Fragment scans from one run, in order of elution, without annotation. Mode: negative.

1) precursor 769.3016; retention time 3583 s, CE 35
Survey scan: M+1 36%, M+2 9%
Ion m/z | rel_int
259.0542 | 5
459.3149 | 4
477.4811 | 5
493.1335 | 10
510.3120 | 5
511.2412 | 100
655.4926 | 3
709.4075 | 4
725.3885 | 4
751.2363 | 10

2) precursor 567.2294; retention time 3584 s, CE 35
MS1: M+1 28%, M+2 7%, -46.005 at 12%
Ion m/z | rel_int
181.0651 | 12
257.1295 | 32
275.0383 | 83
291.2358 | 21
309.1896 | 100
421.4535 | 35
521.2468 | 12
523.4561 | 21
531.1109 | 17
549.3044 | 48

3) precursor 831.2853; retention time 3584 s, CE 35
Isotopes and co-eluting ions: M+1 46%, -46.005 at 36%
Ion m/z | rel_int
457.3497 | 27
509.1424 | 46
701.3646 | 22
780.8452 | 23
781.4905 | 19
787.3549 | 31
798.7441 | 17
799.4189 | 100
812.3425 | 24
813.3939 | 76

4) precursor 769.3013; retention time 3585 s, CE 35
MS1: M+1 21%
Ion m/z | rel_int
259.1927 | 6
347.1829 | 5
477.2877 | 5
493.3937 | 14
511.3078 | 100
707.3951 | 5
709.4169 | 6
723.1041 | 4
751.0198 | 6
751.8642 | 3

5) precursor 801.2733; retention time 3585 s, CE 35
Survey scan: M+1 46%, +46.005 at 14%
Ion m/z | rel_int
379.2550 | 16
457.1171 | 15
490.4611 | 14
491.2944 | 41
509.2830 | 48
749.3068 | 20
757.3093 | 40
767.4507 | 26
782.5388 | 23
783.3790 | 100

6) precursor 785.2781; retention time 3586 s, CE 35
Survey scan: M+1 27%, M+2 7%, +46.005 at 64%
Ion m/z | rel_int
421.2969 | 16
447.3011 | 11
491.3027 | 31
508.0729 | 12
509.2036 | 72
621.3293 | 15
655.3382 | 21
733.4332 | 16
751.3752 | 38
767.2934 | 100

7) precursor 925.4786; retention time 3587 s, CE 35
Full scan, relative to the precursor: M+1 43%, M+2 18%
Ion m/z | rel_int
483.5341 | 7
551.4519 | 5
569.5699 | 10
595.3299 | 4
613.1593 | 2
701.5889 | 6
763.5242 | 100
805.5550 | 2

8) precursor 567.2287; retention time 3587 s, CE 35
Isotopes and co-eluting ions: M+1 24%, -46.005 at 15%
Ion m/z | rel_int
257.0459 | 100
275.1669 | 95
291.0211 | 27
309.2518 | 92
421.2938 | 29
505.3588 | 17
515.2997 | 17
523.1773 | 53
533.3484 | 43
549.2394 | 48

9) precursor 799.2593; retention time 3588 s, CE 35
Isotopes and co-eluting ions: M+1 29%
Ion m/z | rel_int
379.2513 | 17
457.2677 | 16
491.3380 | 37
509.2220 | 64
543.3032 | 16
749.3204 | 13
757.4687 | 35
767.3220 | 14
782.6579 | 25
783.3210 | 100

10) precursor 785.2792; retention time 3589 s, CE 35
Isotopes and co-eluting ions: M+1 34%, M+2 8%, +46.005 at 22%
Ion m/z | rel_int
421.2487 | 13
491.2894 | 51
508.2969 | 21
509.2319 | 84
621.4434 | 16
655.4123 | 22
733.4149 | 17
751.3521 | 35
766.2496 | 14
767.3909 | 100

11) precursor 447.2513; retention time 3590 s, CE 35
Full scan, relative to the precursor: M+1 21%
Ion m/z | rel_int
279.2930 | 100

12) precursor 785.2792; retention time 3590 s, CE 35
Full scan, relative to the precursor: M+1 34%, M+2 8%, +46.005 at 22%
Ion m/z | rel_int
491.1108 | 67
492.2872 | 24
509.1317 | 100
510.2922 | 32
655.3802 | 17
733.2614 | 13
751.2743 | 30
752.3770 | 29
767.3639 | 84
768.4099 | 75

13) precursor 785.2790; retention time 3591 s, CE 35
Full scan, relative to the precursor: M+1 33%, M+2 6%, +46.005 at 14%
Ion m/z | rel_int
490.2664 | 17
491.2000 | 52
508.1517 | 24
509.2932 | 87
621.3413 | 15
655.2151 | 22
733.3177 | 19
751.4703 | 35
766.4454 | 30
767.4130 | 100

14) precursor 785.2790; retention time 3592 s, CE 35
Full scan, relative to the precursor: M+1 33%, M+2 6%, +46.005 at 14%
Ion m/z | rel_int
447.1964 | 18
491.2112 | 63
509.1675 | 100
510.3043 | 22
655.3585 | 23
733.2647 | 15
751.3653 | 32
752.4442 | 16
767.3235 | 93
768.4544 | 48

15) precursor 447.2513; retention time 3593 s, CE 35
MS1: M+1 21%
Ion m/z | rel_int
279.2493 | 100

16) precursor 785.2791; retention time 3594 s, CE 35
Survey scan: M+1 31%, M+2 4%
Ion m/z | rel_int
491.2568 | 54
492.2185 | 24
509.2202 | 100
510.2470 | 26
655.2750 | 17
733.3036 | 14
751.4362 | 25
752.4208 | 21
767.3146 | 64
768.3732 | 55

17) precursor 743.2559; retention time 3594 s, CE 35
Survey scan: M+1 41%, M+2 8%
Ion m/z | rel_int
291.2057 | 25
321.1906 | 25
407.2310 | 52
417.1921 | 24
433.0339 | 43
451.1639 | 100
485.1274 | 51
699.4244 | 31
709.4053 | 62
725.3903 | 58

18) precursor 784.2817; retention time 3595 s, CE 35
Ion m/z | rel_int
446.1977 | 18
490.1389 | 50
507.2617 | 20
508.2134 | 81
526.2843 | 20
620.4164 | 15
732.3255 | 20
750.3792 | 37
765.5568 | 28
766.3697 | 100

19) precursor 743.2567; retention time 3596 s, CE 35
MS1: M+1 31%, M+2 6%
Ion m/z | rel_int
291.1823 | 25
373.1921 | 30
407.1953 | 53
433.2602 | 32
450.7220 | 29
451.3464 | 100
467.2947 | 22
485.2048 | 28
709.3356 | 77
725.2220 | 55

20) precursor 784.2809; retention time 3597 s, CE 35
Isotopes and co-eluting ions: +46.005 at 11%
Ion m/z | rel_int
420.1868 | 13
446.2620 | 13
490.2597 | 44
507.2956 | 13
508.2374 | 66
526.2614 | 23
654.2740 | 12
732.3929 | 17
750.3887 | 31
766.1789 | 100

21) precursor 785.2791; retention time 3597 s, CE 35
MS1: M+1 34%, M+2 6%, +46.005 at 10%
Ion m/z | rel_int
491.1641 | 30
492.2352 | 40
509.1551 | 61
510.2548 | 79
511.2184 | 26
528.2689 | 20
752.3481 | 41
753.4532 | 20
768.2746 | 91
769.3766 | 100

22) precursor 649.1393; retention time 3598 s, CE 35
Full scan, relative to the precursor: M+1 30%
Ion m/z | rel_int
417.2977 | 4
423.5148 | 5
481.2122 | 4
541.2598 | 6
561.2363 | 4
576.8637 | 7
604.7877 | 26
605.4319 | 100
613.3236 | 12
631.1082 | 6

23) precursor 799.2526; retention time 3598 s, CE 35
Ion m/z | rel_int
327.2073 | 9
475.1791 | 11
490.9052 | 9
509.1666 | 36
669.4515 | 7
737.2558 | 9
754.2660 | 10
755.4218 | 100
780.6402 | 14
781.4788 | 34

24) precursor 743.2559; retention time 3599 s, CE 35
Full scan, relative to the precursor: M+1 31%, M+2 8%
Ion m/z | rel_int
373.1315 | 29
407.3083 | 61
433.1453 | 38
451.2623 | 100
467.2530 | 24
485.2218 | 45
665.2641 | 27
699.3034 | 23
709.3160 | 50
725.3079 | 77

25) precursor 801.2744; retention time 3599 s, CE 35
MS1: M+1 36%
Ion m/z | rel_int
379.3323 | 21
491.3117 | 49
508.4070 | 37
509.2376 | 91
543.3081 | 15
749.4250 | 28
757.4141 | 22
767.4671 | 36
782.3093 | 30
783.4380 | 100

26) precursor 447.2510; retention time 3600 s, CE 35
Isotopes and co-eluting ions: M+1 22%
Ion m/z | rel_int
279.2813 | 100

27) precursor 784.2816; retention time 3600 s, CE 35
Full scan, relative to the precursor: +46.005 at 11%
Ion m/z | rel_int
420.2207 | 18
490.2895 | 57
508.2399 | 100
525.5460 | 24
526.3709 | 68
620.3516 | 16
732.2369 | 25
750.3697 | 47
765.4976 | 21
766.3501 | 90

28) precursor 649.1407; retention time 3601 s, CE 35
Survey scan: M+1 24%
Ion m/z | rel_int
469.4327 | 5
551.1459 | 5
575.7756 | 9
577.3132 | 5
602.7430 | 6
603.8231 | 6
605.2095 | 100
606.0137 | 6
614.3720 | 7
631.5204 | 10

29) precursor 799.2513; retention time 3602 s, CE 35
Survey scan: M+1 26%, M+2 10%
Ion m/z | rel_int
327.2545 | 25
345.1931 | 13
491.2544 | 22
508.1783 | 24
509.2392 | 66
669.2398 | 16
755.4848 | 100
765.3804 | 15
780.1984 | 28
781.3491 | 98

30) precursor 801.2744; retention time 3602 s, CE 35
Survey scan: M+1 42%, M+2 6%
Ion m/z | rel_int
379.2505 | 27
491.2054 | 46
509.2753 | 100
510.2770 | 38
749.2676 | 18
750.3902 | 21
767.2388 | 26
768.4594 | 23
783.3758 | 82
784.3532 | 72

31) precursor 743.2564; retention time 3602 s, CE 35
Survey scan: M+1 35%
Ion m/z | rel_int
407.2662 | 64
408.2654 | 44
417.0816 | 42
451.2505 | 99
452.1674 | 88
485.2822 | 46
614.3210 | 35
700.3286 | 46
710.3785 | 100
726.3531 | 89

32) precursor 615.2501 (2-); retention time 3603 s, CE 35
Ion m/z | rel_int
255.1674 | 17
256.9955 | 25
272.8054 | 9
275.0143 | 59
277.2561 | 26
307.0615 | 87
503.3494 | 15
582.6072 | 13
583.2961 | 100
597.2733 | 33

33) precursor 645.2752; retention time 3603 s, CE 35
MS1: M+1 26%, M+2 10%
Ion m/z | rel_int
569.2419 | 3
591.2151 | 2
601.4183 | 100
627.2593 | 7

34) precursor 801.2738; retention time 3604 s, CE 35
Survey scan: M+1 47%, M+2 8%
Ion m/z | rel_int
379.1030 | 26
491.2309 | 45
508.5939 | 16
509.2741 | 99
510.2480 | 31
749.3392 | 29
750.4471 | 19
767.4434 | 31
783.3585 | 100
784.3643 | 42

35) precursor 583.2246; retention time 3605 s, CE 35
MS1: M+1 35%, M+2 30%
Ion m/z | rel_int
227.0281 | 16
255.0905 | 100
257.1697 | 5
273.0930 | 19
275.1751 | 11
276.2091 | 6
307.1821 | 5
309.1532 | 9
566.7669 | 3
567.3763 | 10

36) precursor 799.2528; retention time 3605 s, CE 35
Ion m/z | rel_int
507.3181 | 36
508.4123 | 27
509.2321 | 62
541.2180 | 27
543.3345 | 25
669.2856 | 34
754.7648 | 22
755.4705 | 76
780.4971 | 33
781.3399 | 100

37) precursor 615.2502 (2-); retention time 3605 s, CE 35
Ion m/z | rel_int
254.9664 | 15
275.1335 | 50
277.3013 | 17
307.1285 | 100
321.3799 | 17
339.3588 | 13
571.6122 | 14
582.7036 | 13
583.3875 | 79
597.0612 | 26

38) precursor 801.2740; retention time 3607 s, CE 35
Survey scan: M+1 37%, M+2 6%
Ion m/z | rel_int
379.1922 | 33
491.2321 | 43
509.1843 | 100
671.3595 | 19
749.2767 | 31
750.3309 | 17
767.3524 | 43
768.4290 | 19
783.3428 | 97
784.3235 | 35

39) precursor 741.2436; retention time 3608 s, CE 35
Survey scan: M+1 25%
Ion m/z | rel_int
275.2106 | 11
465.2604 | 34
521.4003 | 22
565.0717 | 37
567.3759 | 32
623.1725 | 14
681.2505 | 12
697.3979 | 19
705.3219 | 10
723.3207 | 100

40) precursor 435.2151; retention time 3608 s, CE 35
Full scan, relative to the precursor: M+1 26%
Ion m/z | rel_int
241.1536 | 5
271.2327 | 8
297.3146 | 5
317.2449 | 100
341.2292 | 8
359.3400 | 3
365.2559 | 19
389.4089 | 4
391.3745 | 5
417.2596 | 15

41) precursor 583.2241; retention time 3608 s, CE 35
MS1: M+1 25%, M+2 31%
Ion m/z | rel_int
227.1431 | 27
254.2438 | 10
255.0872 | 100
256.9995 | 16
273.0236 | 18
275.2059 | 19
308.3470 | 12
309.1675 | 20
566.2110 | 8
567.3723 | 9

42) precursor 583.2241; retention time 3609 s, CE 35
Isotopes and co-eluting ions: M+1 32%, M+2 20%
Ion m/z | rel_int
181.0813 | 6
213.1554 | 8
257.0633 | 41
275.1770 | 65
289.2369 | 6
291.2103 | 7
307.2905 | 45
309.1100 | 100
325.1502 | 9
565.3604 | 25

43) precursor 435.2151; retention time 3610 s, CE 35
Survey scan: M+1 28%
Ion m/z | rel_int
197.0737 | 3
241.0498 | 3
271.3132 | 3
297.2906 | 3
317.1932 | 100
341.2921 | 4
359.3474 | 3
365.1808 | 9
399.3743 | 3
417.3698 | 8

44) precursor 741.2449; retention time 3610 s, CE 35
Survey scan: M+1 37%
Ion m/z | rel_int
309.0987 | 10
405.1169 | 9
465.2568 | 18
521.3899 | 27
565.2126 | 50
567.2919 | 29
623.2520 | 20
679.4055 | 9
697.2693 | 27
723.3002 | 100

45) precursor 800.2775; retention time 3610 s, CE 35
Ion m/z | rel_int
490.1699 | 41
508.2300 | 87
509.2117 | 19
670.2861 | 20
747.7133 | 19
748.3587 | 44
755.2883 | 19
766.4748 | 47
781.2809 | 45
782.4058 | 100

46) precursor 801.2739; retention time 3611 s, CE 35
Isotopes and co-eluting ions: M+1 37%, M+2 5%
Ion m/z | rel_int
379.1074 | 35
491.2103 | 29
492.2976 | 22
508.4775 | 19
509.2427 | 58
510.2512 | 47
750.2604 | 45
768.3157 | 47
784.3069 | 100
785.3903 | 66

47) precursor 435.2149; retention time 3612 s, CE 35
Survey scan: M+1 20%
Ion m/z | rel_int
219.1406 | 3
241.0546 | 3
271.2424 | 5
289.2770 | 3
297.3621 | 3
317.1957 | 100
341.3065 | 7
365.2227 | 7
399.2373 | 3
417.3123 | 10

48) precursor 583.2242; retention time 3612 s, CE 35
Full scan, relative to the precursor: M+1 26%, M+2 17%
Ion m/z | rel_int
180.9725 | 6
213.1606 | 5
257.1576 | 20
275.1281 | 29
291.1755 | 10
307.2019 | 21
308.3852 | 10
309.2262 | 100
453.2629 | 4
565.2495 | 12

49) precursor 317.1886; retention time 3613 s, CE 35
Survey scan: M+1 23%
Ion m/z | rel_int
219.1587 | 100
221.2126 | 7
233.2242 | 55
299.2454 | 11

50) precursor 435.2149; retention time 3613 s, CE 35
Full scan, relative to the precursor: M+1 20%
Ion m/z | rel_int
271.1582 | 30
286.1284 | 12
317.2179 | 52
318.2107 | 100
341.2960 | 40
365.2924 | 10
366.2526 | 10
373.2519 | 11
417.2787 | 74
418.3429 | 25

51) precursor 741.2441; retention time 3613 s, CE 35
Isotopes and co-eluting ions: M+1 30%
Ion m/z | rel_int
309.1969 | 9
465.2679 | 13
521.2631 | 15
565.1540 | 32
567.3892 | 29
597.2028 | 8
623.3172 | 16
661.3530 | 9
697.3170 | 23
723.3185 | 100

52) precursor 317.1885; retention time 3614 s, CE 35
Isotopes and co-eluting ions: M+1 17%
Ion m/z | rel_int
219.1758 | 100
221.2285 | 6
233.0936 | 55
299.2356 | 9

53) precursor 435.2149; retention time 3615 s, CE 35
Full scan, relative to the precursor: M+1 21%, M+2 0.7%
Ion m/z | rel_int
241.1128 | 11
271.2887 | 21
297.3028 | 17
317.1736 | 20
318.2664 | 100
341.3391 | 33
342.3156 | 13
373.4361 | 10
417.3149 | 48
418.3888 | 27

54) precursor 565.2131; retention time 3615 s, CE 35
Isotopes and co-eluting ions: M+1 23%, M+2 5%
Ion m/z | rel_int
181.0686 | 11
257.0534 | 73
274.3397 | 14
275.1772 | 100
289.1523 | 16
435.3176 | 13
469.3309 | 13
487.3832 | 42
521.2579 | 36
547.2774 | 52

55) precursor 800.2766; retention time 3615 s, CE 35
Ion m/z | rel_int
378.1426 | 17
490.3174 | 29
508.2303 | 84
509.2017 | 13
670.3193 | 16
748.3125 | 52
755.3220 | 14
766.4568 | 46
781.2809 | 36
782.3019 | 100

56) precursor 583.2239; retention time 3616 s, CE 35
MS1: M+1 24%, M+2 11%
Ion m/z | rel_int
254.0535 | 5
257.0694 | 14
258.1176 | 4
275.0324 | 17
276.0991 | 5
291.0281 | 6
292.1660 | 7
307.0531 | 5
309.1424 | 100
310.1059 | 46

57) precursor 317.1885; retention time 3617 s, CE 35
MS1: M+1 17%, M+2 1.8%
Ion m/z | rel_int
219.1302 | 100
221.2155 | 8
233.1645 | 58
299.2329 | 9

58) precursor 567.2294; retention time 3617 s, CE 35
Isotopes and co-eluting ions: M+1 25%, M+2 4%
Ion m/z | rel_int
181.0334 | 13
213.1569 | 10
257.1963 | 47
275.0830 | 100
276.0794 | 9
291.2334 | 29
307.1988 | 8
309.0928 | 30
437.2691 | 6
549.3088 | 28

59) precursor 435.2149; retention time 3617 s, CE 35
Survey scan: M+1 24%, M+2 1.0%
Ion m/z | rel_int
271.1786 | 35
272.1904 | 13
297.3002 | 25
317.1883 | 32
318.2489 | 27
341.2803 | 53
342.2831 | 18
373.3908 | 13
417.2686 | 100
418.3975 | 28

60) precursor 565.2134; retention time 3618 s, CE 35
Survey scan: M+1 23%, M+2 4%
Ion m/z | rel_int
181.0430 | 15
213.1302 | 11
256.9803 | 63
274.0847 | 7
275.0924 | 100
289.2321 | 12
435.1998 | 14
487.4195 | 31
521.2430 | 33
547.3171 | 37

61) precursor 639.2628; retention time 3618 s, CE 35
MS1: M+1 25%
Ion m/z | rel_int
217.1189 | 2
329.1742 | 3
347.3030 | 7
363.2402 | 6
380.1906 | 10
381.1603 | 100
595.2224 | 4
621.3694 | 4

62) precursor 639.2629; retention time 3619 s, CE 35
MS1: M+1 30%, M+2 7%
Ion m/z | rel_int
217.0229 | 3
329.2634 | 5
347.2753 | 11
363.2830 | 7
380.2958 | 13
381.1953 | 100
621.4035 | 3

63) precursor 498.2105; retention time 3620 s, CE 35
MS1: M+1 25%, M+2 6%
Ion m/z | rel_int
293.1168 | 4
317.1434 | 43
434.5119 | 11
435.1655 | 100
451.2954 | 8
452.3559 | 5
454.3249 | 5
455.4647 | 6
479.1051 | 5
480.3514 | 7

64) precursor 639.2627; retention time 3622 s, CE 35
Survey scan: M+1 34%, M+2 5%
Ion m/z | rel_int
217.1517 | 3
233.1472 | 2
329.2986 | 6
346.1907 | 2
347.1533 | 10
363.1707 | 8
380.3762 | 26
381.1790 | 100
595.3000 | 2
621.2883 | 5

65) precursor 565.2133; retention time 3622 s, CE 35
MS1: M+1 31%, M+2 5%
Ion m/z | rel_int
181.0569 | 8
213.0441 | 8
257.0280 | 55
275.0868 | 100
276.1638 | 12
291.1407 | 25
309.1383 | 20
437.2681 | 8
548.1358 | 11
549.3491 | 31

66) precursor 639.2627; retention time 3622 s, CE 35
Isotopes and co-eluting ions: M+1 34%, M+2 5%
Ion m/z | rel_int
217.1957 | 5
329.2648 | 4
330.1170 | 5
347.2314 | 8
348.3248 | 9
363.1332 | 7
364.2334 | 5
381.1418 | 100
382.1513 | 60
621.4009 | 6

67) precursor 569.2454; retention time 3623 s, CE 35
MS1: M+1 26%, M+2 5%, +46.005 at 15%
Ion m/z | rel_int
181.0085 | 5
213.1090 | 4
257.1842 | 18
275.0705 | 20
276.2715 | 3
291.1115 | 7
308.3658 | 12
309.2219 | 100
439.3758 | 3
551.3849 | 4

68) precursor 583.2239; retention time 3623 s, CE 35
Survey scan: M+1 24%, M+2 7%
Ion m/z | rel_int
257.1616 | 19
258.1173 | 5
275.0059 | 15
291.1454 | 7
308.0801 | 5
309.1026 | 100
310.0654 | 50
470.3588 | 4
488.4083 | 5
565.8594 | 6

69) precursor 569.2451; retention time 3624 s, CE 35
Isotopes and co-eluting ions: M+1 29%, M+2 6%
Ion m/z | rel_int
181.0796 | 4
213.1169 | 3
256.3041 | 3
257.1878 | 13
275.1236 | 12
291.0427 | 2
308.1063 | 6
309.0978 | 100
550.0684 | 2
551.2670 | 3

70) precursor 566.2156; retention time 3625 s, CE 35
Ion m/z | rel_int
256.1082 | 21
257.0068 | 46
258.0793 | 34
274.1431 | 23
275.2122 | 100
276.1912 | 58
487.3188 | 21
488.3648 | 66
522.2349 | 48
548.3019 | 52

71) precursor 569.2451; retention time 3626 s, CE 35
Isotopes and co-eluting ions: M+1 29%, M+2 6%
Ion m/z | rel_int
180.9852 | 4
257.2339 | 17
258.2095 | 4
275.0738 | 17
276.1566 | 6
291.1615 | 5
309.1580 | 100
310.1563 | 37
551.2369 | 5
552.3260 | 5

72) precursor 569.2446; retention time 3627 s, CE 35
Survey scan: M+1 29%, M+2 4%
Ion m/z | rel_int
181.0970 | 3
213.1362 | 4
256.3008 | 3
257.1625 | 16
275.1030 | 14
291.1350 | 7
308.3353 | 8
309.1348 | 100
439.2925 | 2
551.3779 | 4

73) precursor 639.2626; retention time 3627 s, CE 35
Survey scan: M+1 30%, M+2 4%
Ion m/z | rel_int
217.1331 | 5
347.2780 | 11
348.2125 | 10
363.1492 | 7
381.2098 | 100
382.2549 | 71
594.2059 | 5
596.4634 | 5
618.1014 | 6
622.4240 | 8

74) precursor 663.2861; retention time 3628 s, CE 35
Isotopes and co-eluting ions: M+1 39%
Ion m/z | rel_int
213.1033 | 4
256.9514 | 23
274.1129 | 9
275.0973 | 100
309.2744 | 5
387.2623 | 49
539.2531 | 3
617.2958 | 3
619.3606 | 5
645.2828 | 2

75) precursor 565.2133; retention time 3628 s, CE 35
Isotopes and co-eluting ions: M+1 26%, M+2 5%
Ion m/z | rel_int
257.0327 | 65
258.1160 | 41
275.0840 | 100
276.1389 | 40
436.4519 | 24
444.4807 | 31
470.3160 | 29
488.3459 | 73
522.3189 | 74
548.2612 | 94

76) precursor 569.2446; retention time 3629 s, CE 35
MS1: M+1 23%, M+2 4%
Ion m/z | rel_int
181.1114 | 3
213.1817 | 3
257.0286 | 19
258.1518 | 3
275.1045 | 17
276.0933 | 3
291.1195 | 5
309.1083 | 100
310.1996 | 27
551.2881 | 5

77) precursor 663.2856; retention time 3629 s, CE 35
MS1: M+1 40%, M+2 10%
Ion m/z | rel_int
257.0282 | 16
275.1289 | 100
309.1313 | 6
387.3550 | 48
507.3862 | 4
539.2243 | 4
617.2442 | 7
619.4023 | 3
631.1215 | 3
645.2272 | 7

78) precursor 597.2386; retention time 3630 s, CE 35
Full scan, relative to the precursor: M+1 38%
Ion m/z | rel_int
256.9658 | 8
274.3032 | 6
275.1823 | 27
289.2556 | 4
321.2191 | 100
323.3826 | 3
467.4988 | 2
578.6896 | 4
579.3367 | 17
580.0424 | 3

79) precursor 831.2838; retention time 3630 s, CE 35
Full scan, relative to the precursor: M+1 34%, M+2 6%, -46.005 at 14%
Ion m/z | rel_int
491.2059 | 9
508.3207 | 8
509.2446 | 17
669.3330 | 6
755.3297 | 26
781.3605 | 15
787.4418 | 34
798.4108 | 18
799.3942 | 100
813.3881 | 29

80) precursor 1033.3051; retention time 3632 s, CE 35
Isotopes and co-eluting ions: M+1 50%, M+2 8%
Ion m/z | rel_int
645.3648 | 6
723.1743 | 3
741.2899 | 6
757.3560 | 14
774.3920 | 15
775.2512 | 100
955.2549 | 2
989.3564 | 12
1014.6520 | 2
1015.3629 | 10

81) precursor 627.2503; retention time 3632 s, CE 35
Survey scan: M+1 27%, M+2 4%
Ion m/z | rel_int
213.0118 | 3
257.1297 | 10
275.2549 | 6
291.2488 | 7
309.2199 | 100
446.1143 | 3
530.8246 | 4
563.2598 | 5
564.2116 | 4
609.3691 | 4

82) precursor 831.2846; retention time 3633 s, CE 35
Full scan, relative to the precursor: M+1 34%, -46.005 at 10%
Ion m/z | rel_int
457.2397 | 8
491.2479 | 13
509.3428 | 19
755.3696 | 16
781.3908 | 10
787.3715 | 28
798.4882 | 32
799.4137 | 100
812.6936 | 9
813.4078 | 34

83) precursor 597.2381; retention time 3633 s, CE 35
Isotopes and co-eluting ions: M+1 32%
Ion m/z | rel_int
181.0256 | 2
213.0883 | 2
257.1692 | 8
275.0967 | 36
289.1068 | 2
291.1456 | 2
321.2794 | 100
579.1863 | 24

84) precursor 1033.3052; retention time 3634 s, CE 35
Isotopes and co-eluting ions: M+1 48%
Ion m/z | rel_int
645.3449 | 4
741.3455 | 6
756.1512 | 3
757.2076 | 15
774.3776 | 35
775.2761 | 100
971.3220 | 4
988.7117 | 4
989.4081 | 10
1015.4065 | 8

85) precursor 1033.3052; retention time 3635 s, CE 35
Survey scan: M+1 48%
Ion m/z | rel_int
741.2339 | 7
742.3921 | 5
757.2427 | 14
758.2821 | 7
775.1693 | 100
776.2405 | 66
989.4042 | 6
990.4763 | 13
1015.4250 | 6
1016.3058 | 8

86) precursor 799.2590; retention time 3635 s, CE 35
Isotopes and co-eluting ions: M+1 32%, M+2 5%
Ion m/z | rel_int
421.1028 | 16
457.3058 | 24
475.1876 | 19
491.2506 | 29
509.0678 | 95
669.3564 | 20
755.3122 | 34
756.4229 | 16
781.2717 | 100
782.4124 | 32

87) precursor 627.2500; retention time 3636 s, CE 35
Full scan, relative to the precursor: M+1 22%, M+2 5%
Ion m/z | rel_int
257.1220 | 8
274.9058 | 9
291.1552 | 3
308.1038 | 7
309.1703 | 100
368.2491 | 5
531.3670 | 6
563.2166 | 6
608.5715 | 3
609.3881 | 8

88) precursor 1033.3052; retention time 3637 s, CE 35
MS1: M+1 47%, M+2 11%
Ion m/z | rel_int
645.2787 | 4
723.3521 | 3
741.2488 | 7
756.4651 | 3
757.2968 | 12
774.2533 | 17
775.2313 | 100
971.2993 | 2
989.4733 | 7
1015.3552 | 8

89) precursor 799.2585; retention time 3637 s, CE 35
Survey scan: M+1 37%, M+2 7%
Ion m/z | rel_int
345.2347 | 21
379.1488 | 20
457.1808 | 28
475.2609 | 31
491.2920 | 44
508.2132 | 35
509.3117 | 100
755.3176 | 53
780.4277 | 42
781.3671 | 96

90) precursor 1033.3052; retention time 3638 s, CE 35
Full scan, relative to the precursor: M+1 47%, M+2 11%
Ion m/z | rel_int
645.2621 | 3
723.3038 | 4
741.2620 | 6
757.2180 | 13
775.1780 | 100
776.2807 | 15
989.3293 | 7
990.3773 | 4
1015.2905 | 6
1016.3250 | 3

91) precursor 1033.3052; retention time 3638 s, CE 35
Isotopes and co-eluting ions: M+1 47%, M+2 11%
Ion m/z | rel_int
742.2664 | 7
758.2151 | 14
759.2922 | 12
775.2418 | 42
776.2740 | 93
777.2552 | 100
990.3666 | 7
991.3718 | 14
1016.3064 | 9
1017.4346 | 11

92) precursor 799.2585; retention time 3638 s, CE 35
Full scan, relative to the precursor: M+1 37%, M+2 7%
Ion m/z | rel_int
457.1881 | 25
475.2977 | 18
491.2361 | 37
509.2170 | 71
510.1621 | 19
669.2418 | 23
755.3940 | 42
756.3981 | 21
781.3008 | 100
782.2939 | 40

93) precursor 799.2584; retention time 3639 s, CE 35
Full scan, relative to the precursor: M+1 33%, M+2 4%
Ion m/z | rel_int
387.1345 | 21
457.2739 | 38
475.3494 | 36
491.1881 | 52
508.3455 | 37
509.1976 | 100
669.3557 | 23
755.3344 | 56
780.5863 | 45
781.3446 | 96

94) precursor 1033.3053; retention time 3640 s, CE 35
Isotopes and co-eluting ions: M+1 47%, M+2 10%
Ion m/z | rel_int
645.2790 | 4
741.2670 | 5
757.2501 | 12
758.3115 | 7
775.2028 | 100
776.2551 | 55
989.5394 | 7
990.4918 | 7
1015.2714 | 5
1016.3076 | 8

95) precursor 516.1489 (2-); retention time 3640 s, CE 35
Ion m/z | rel_int
370.1514 | 40
378.1743 | 9
386.3247 | 31
387.1476 | 100
461.2723 | 9
468.4952 | 9
477.1793 | 10
483.2466 | 17
485.6896 | 10
507.3537 | 22

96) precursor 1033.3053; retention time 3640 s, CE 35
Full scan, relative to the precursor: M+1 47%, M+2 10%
Ion m/z | rel_int
742.3547 | 6
757.2280 | 8
758.2356 | 13
759.1974 | 6
775.2399 | 49
776.2408 | 100
777.2308 | 36
990.3123 | 13
991.3918 | 5
1016.3315 | 7

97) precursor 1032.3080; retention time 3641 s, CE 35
Ion m/z | rel_int
722.3324 | 5
739.7496 | 3
740.3709 | 9
756.2662 | 12
773.4740 | 13
774.3428 | 100
954.3740 | 3
970.3330 | 5
988.5127 | 13
1014.3595 | 8

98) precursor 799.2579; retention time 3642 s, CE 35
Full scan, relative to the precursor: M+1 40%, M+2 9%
Ion m/z | rel_int
257.1013 | 18
457.2466 | 20
475.2286 | 25
491.2207 | 37
508.4735 | 35
509.3474 | 78
754.6597 | 18
755.4976 | 54
780.3167 | 22
781.2764 | 100

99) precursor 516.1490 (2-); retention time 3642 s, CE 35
Ion m/z | rel_int
370.2711 | 19
387.0712 | 100
468.1484 | 22
469.1905 | 13
477.2662 | 19
484.0810 | 11
494.5389 | 16
499.4256 | 14
507.1391 | 12
741.1183 | 12

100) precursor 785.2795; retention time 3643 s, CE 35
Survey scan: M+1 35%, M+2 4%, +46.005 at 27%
Ion m/z | rel_int
379.1683 | 38
457.0881 | 18
491.2148 | 27
508.2253 | 12
509.2805 | 47
655.4105 | 28
733.4037 | 17
751.2844 | 12
766.4948 | 26
767.3130 | 100

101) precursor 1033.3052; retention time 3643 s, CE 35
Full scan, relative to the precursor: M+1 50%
Ion m/z | rel_int
743.4306 | 7
758.2693 | 14
759.3604 | 11
775.2248 | 46
776.2819 | 86
777.2376 | 100
990.3368 | 7
991.3660 | 15
1016.2701 | 6
1017.3331 | 12

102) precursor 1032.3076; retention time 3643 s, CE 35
Ion m/z | rel_int
644.2863 | 4
722.2336 | 2
740.2623 | 7
756.1848 | 18
773.5824 | 10
774.3340 | 100
970.0870 | 3
988.4535 | 11
1014.3616 | 8

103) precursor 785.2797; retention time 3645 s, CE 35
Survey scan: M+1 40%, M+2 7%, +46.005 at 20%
Ion m/z | rel_int
379.1885 | 28
457.3488 | 12
491.1888 | 31
508.1984 | 14
509.2954 | 54
655.3369 | 30
733.3850 | 17
751.3431 | 19
766.4551 | 27
767.3372 | 100

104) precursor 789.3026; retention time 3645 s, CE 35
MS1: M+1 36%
Ion m/z | rel_int
309.0204 | 65
315.2185 | 19
511.3467 | 5
563.3424 | 15
621.3180 | 5
638.5722 | 9
639.3356 | 100
757.3282 | 23
770.5275 | 6
771.3482 | 4

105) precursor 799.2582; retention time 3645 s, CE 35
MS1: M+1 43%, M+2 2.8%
Ion m/z | rel_int
457.2295 | 18
475.3210 | 24
491.2975 | 37
509.1980 | 75
510.2217 | 27
669.3077 | 29
755.4160 | 75
756.4237 | 24
781.2880 | 100
782.2569 | 53

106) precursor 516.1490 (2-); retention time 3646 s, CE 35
Ion m/z | rel_int
370.2999 | 11
386.9968 | 100
461.5407 | 12
474.4675 | 8
477.0738 | 5
483.3015 | 26
494.2585 | 8
499.1514 | 18
506.7099 | 5
507.3702 | 6

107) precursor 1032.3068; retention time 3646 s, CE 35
Ion m/z | rel_int
644.2800 | 3
722.3420 | 4
740.2926 | 10
755.5524 | 4
756.3712 | 10
773.2571 | 12
774.2576 | 100
970.2798 | 3
988.4364 | 10
1014.2585 | 10

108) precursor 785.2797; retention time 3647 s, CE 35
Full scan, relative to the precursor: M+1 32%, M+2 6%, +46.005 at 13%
Ion m/z | rel_int
290.9611 | 14
379.2117 | 34
457.2239 | 13
491.2711 | 33
509.2972 | 49
655.4277 | 31
733.4126 | 17
751.3166 | 13
766.4281 | 33
767.3254 | 100

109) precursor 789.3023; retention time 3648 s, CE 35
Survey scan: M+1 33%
Ion m/z | rel_int
308.1390 | 4
309.1903 | 50
315.2748 | 19
509.2781 | 4
563.3753 | 16
607.1520 | 5
639.3242 | 100
757.2173 | 21
770.3957 | 4
771.2182 | 3

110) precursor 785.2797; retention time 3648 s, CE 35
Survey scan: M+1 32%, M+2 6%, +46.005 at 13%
Ion m/z | rel_int
379.1889 | 31
457.3894 | 21
491.2276 | 46
509.2305 | 82
510.2532 | 17
655.2891 | 24
656.3611 | 18
733.4248 | 17
767.3359 | 100
768.3514 | 62

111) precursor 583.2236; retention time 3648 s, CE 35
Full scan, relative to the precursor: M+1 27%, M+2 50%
Ion m/z | rel_int
263.1353 | 8
275.1762 | 15
307.2009 | 14
309.1190 | 10
469.1397 | 5
487.3702 | 31
505.3878 | 6
521.3069 | 30
539.2694 | 100
565.2237 | 35

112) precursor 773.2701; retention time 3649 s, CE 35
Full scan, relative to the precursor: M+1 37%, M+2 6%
Ion m/z | rel_int
309.1763 | 23
519.2794 | 9
521.1805 | 30
553.2060 | 45
596.8068 | 16
697.4222 | 16
711.2430 | 35
729.3205 | 100
741.2606 | 23
755.3825 | 17

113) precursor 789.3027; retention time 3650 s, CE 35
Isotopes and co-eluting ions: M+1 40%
Ion m/z | rel_int
257.1852 | 6
275.0805 | 7
291.1137 | 6
309.2391 | 80
315.2677 | 24
563.3095 | 20
638.8487 | 41
639.4492 | 100
756.7041 | 7
757.3664 | 22

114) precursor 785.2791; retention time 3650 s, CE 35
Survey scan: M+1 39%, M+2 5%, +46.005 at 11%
Ion m/z | rel_int
379.1289 | 34
380.2407 | 15
491.1325 | 34
492.1462 | 17
509.1852 | 53
510.2607 | 38
656.3414 | 20
734.3800 | 17
767.3171 | 58
768.3112 | 100

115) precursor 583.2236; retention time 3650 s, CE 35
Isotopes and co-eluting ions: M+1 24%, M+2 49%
Ion m/z | rel_int
257.0531 | 11
275.2000 | 15
307.1267 | 17
309.1478 | 9
411.1559 | 6
421.3433 | 6
487.3101 | 38
521.2446 | 46
539.2376 | 100
565.2340 | 38

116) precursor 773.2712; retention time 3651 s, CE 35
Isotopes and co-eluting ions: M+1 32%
Ion m/z | rel_int
309.1804 | 22
521.2063 | 21
553.3515 | 30
596.9131 | 15
693.3654 | 13
711.3992 | 21
728.7216 | 18
729.3300 | 100
741.3007 | 22
755.1174 | 32

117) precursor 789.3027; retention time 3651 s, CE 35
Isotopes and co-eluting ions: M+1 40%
Ion m/z | rel_int
290.8415 | 11
309.1523 | 80
310.0746 | 25
315.1718 | 17
316.2743 | 8
564.1063 | 6
639.2645 | 21
640.3118 | 100
726.2228 | 12
758.2615 | 21

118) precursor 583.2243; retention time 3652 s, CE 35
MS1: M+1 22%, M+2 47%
Ion m/z | rel_int
257.2025 | 7
275.1816 | 17
307.1843 | 11
309.1629 | 19
487.3437 | 31
505.3249 | 9
521.2205 | 41
537.1315 | 7
539.2117 | 100
565.3151 | 32

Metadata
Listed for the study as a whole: Petroselinum crispum, blank sample
MS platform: LTQ-FT (Thermo Fisher Scientific)
Run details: tissue: root; treatment: cultivation shelf grown, 15N labeled; cultivar: Paramount; organism: Petroselinum crispum
Project: LC-MS analysis of parsley
Accession: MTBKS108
